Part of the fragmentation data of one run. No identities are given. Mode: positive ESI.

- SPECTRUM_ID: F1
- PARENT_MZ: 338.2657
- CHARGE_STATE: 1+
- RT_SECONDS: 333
#m/z;Relative intensity
62.0602;2
67.0543;1
81.0698;1
93.0697;1
95.0854;1
99.0801;1
109.0645;1
109.1010;1
121.1012;1
135.1163;1
137.0595;1
202.0495;1
226.9511;1
240.9662;2
320.2581;1
338.2670;100
$$$$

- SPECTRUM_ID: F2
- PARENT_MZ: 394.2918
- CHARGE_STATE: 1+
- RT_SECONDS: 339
#m/z;Relative intensity
69.0699;1
81.0697;1
95.0855;1
107.0856;1
250.1774;2
263.1622;1
335.2187;1
353.1990;1
376.0740;1
394.2975;100
$$$$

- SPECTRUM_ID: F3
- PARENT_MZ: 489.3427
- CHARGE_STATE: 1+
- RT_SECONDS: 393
#m/z;Relative intensity
69.0699;1
70.0517;1
71.0855;1
81.0697;1
89.0595;1
95.0857;1
133.0857;1
142.9387;1
144.9338;1
300.1970;1
392.0681;1
445.2474;1
448.1289;1
471.1249;1
489.3386;100
$$$$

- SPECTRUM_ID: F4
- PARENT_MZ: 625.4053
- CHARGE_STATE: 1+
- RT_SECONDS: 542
#m/z;Relative intensity
315.1923;27
333.2027;100
334.2062;9
625.4052;53
$$$$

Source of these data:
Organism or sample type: Alternaria
Mass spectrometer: Q Exactive
Method: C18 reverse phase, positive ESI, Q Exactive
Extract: ethyl acetate
Material: fungal culture extract
Time: 3 weeks
Dataset: Chemical and Genetic Fungal Diversity
Keywords: LCMS, ALTERNARIA
